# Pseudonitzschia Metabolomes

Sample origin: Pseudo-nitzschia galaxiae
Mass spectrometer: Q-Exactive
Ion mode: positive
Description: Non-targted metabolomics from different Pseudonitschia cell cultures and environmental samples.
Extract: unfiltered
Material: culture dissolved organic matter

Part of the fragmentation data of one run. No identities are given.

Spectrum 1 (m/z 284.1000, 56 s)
* 153.0410 -> 2,
* 152.0570 -> 100,
* 139.0704 -> 12,
* 138.0664 -> 15

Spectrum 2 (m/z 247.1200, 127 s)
* 229.0991 -> 2,
* 215.0896 -> 100,
* 201.1249 -> 2,
* 86.0967 -> 2

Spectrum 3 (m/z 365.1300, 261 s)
* 365.1294 -> 70,
* 347.1507 -> 5,
* 347.1121 -> 4,
* 333.1439 -> 3,
* 333.1088 -> 19,
* 329.1369 -> 3,
* 323.1241 -> 26,
* 315.0963 -> 7,
* 305.1130 -> 100,
* 301.1417 -> 4,
* 301.1065 -> 3,
* 291.0977 -> 8,
* 289.1143 -> 4,
* 287.1025 -> 22,
* 283.1301 -> 3,
* 273.0841 -> 4,
* 263.1029 -> 20,
* 259.1100 -> 8,
* 245.1158 -> 3,
* 245.0929 -> 37,
* 242.0793 -> 4,
* 231.0999 -> 3,
* 227.1056 -> 3,
* 203.1048 -> 4,
* 203.0803 -> 3,
* 166.0490 -> 5,
* 164.0699 -> 3,
* 163.1110 -> 4

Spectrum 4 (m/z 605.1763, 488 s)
* 605.1763 -> 10,
* 525.2610 -> 10,
* 523.2519 -> 100,
* 361.2002 -> 4,
* 139.0157 -> 2

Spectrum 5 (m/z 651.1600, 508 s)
* 651.1680 -> 10,
* 523.2523 -> 100,
* 361.1999 -> 3,
* 259.0764 -> 2,
* 233.1872 -> 2

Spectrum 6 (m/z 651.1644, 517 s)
* 651.1658 -> 10,
* 593.2012 -> 5,
* 523.2521 -> 100,
* 389.1430 -> 2,
* 361.2010 -> 3

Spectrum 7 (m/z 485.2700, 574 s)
* 485.2711 -> 4,
* 447.3477 -> 2,
* 405.2405 -> 1,
* 285.2422 -> 62,
* 229.2163 -> 3,
* 213.0525 -> 2,
* 211.2057 -> 3,
* 201.0347 -> 52,
* 139.0156 -> 100,
* 123.1168 -> 2,
* 111.1169 -> 1,
* 109.1013 -> 4,
* 103.0754 -> 1,
* 98.9842 -> 6,
* 97.1013 -> 2,
* 95.0856 -> 7,
* 89.0598 -> 1,
* 85.1013 -> 4,
* 83.0857 -> 2,
* 81.0701 -> 4

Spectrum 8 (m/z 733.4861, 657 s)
* 633.3594 -> 2,
* 547.4714 -> 10,
* 533.3826 -> 4,
* 311.2576 -> 2,
* 251.1643 -> 3,
* 237.2209 -> 2,
* 189.0147 -> 2,
* 187.0190 -> 100,
* 160.9976 -> 3,
* 159.1168 -> 2,
* 149.0964 -> 2,
* 135.1170 -> 1,
* 124.9999 -> 61,
* 121.1010 -> 3,
* 101.0597 -> 2,
* 98.9843 -> 3,
* 95.0857 -> 3,
* 93.0699 -> 2,
* 91.0376 -> 2,
* 89.0421 -> 62,
* 87.0441 -> 1,
* 83.0858 -> 2,
* 81.0698 -> 3,
* 75.0443 -> 2

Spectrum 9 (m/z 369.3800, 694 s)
* 369.3853 -> 60,
* 324.3261 -> 100,
* 86.0949 -> 1

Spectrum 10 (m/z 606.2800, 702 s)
* 606.2864 -> 100,
* 547.2679 -> 27,
* 519.2388 -> 8,
* 491.8720 -> 5,
* 459.2187 -> 40

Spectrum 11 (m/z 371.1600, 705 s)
* 371.1631 -> 100,
* 326.3326 -> 36,
* 326.3008 -> 1,
* 325.3299 -> 6,
* 282.2785 -> 1

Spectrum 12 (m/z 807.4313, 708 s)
* 807.4294 -> 92,
* 581.4183 -> 100,
* 579.2241 -> 26,
* 577.2626 -> 5,
* 555.2181 -> 17,
* 372.1229 -> 5,
* 351.2523 -> 8,
* 329.0278 -> 7,
* 311.2591 -> 4,
* 291.1713 -> 4,
* 288.9976 -> 5,
* 270.9854 -> 7,
* 91.9317 -> 5,
* 89.0422 -> 7

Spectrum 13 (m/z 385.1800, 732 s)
* 385.1791 -> 38,
* 324.3263 -> 100

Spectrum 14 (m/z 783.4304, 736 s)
* 783.4308 -> 100,
* 709.0264 -> 1,
* 555.2216 -> 51,
* 548.0803 -> 1,
* 402.2464 -> 1,
* 397.6925 -> 1,
* 330.1370 -> 1,
* 329.0279 -> 17,
* 288.9967 -> 3,
* 286.9817 -> 1,
* 286.1792 -> 1,
* 273.1801 -> 5,
* 270.9855 -> 9,
* 228.9742 -> 1,
* 198.9655 -> 3,
* 182.9703 -> 1,
* 168.9539 -> 1,
* 149.0216 -> 1,
* 140.0543 -> 1,
* 95.0852 -> 1,
* 89.0422 -> 1

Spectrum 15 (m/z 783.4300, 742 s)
* 783.4312 -> 100,
* 557.4156 -> 2,
* 555.2217 -> 55,
* 453.2820 -> 2,
* 329.0276 -> 15,
* 288.9957 -> 2,
* 286.9788 -> 1,
* 273.1804 -> 6,
* 270.9859 -> 11,
* 228.9748 -> 1,
* 198.9645 -> 2,
* 182.9696 -> 1

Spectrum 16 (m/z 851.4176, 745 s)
* 783.4314 -> 100,
* 555.2216 -> 38,
* 453.2823 -> 1,
* 345.0242 -> 2,
* 329.0278 -> 12,
* 288.9976 -> 2,
* 273.1798 -> 5,
* 270.9857 -> 8,
* 148.9261 -> 1

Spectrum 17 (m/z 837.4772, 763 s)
* 837.4778 -> 100,
* 764.9047 -> 2,
* 676.8353 -> 2,
* 583.2527 -> 39,
* 581.2372 -> 25,
* 552.6132 -> 2,
* 536.6637 -> 2,
* 329.0271 -> 20,
* 299.1949 -> 3,
* 288.9958 -> 4,
* 270.9864 -> 11,
* 198.9649 -> 2,
* 198.1130 -> 2,
* 109.0131 -> 2,
* 96.9588 -> 2

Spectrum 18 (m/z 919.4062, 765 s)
* 851.4048 -> 15,
* 783.4307 -> 100,
* 575.1876 -> 2,
* 555.3054 -> 2,
* 555.2211 -> 44,
* 435.3555 -> 1,
* 345.0238 -> 6,
* 329.0278 -> 17,
* 291.1233 -> 1,
* 273.1783 -> 5,
* 270.9855 -> 8,
* 232.9468 -> 2,
* 216.9137 -> 1,
* 168.9553 -> 1,
* 148.9260 -> 8,
* 138.8745 -> 1,
* 133.8226 -> 1,
* 97.8645 -> 1
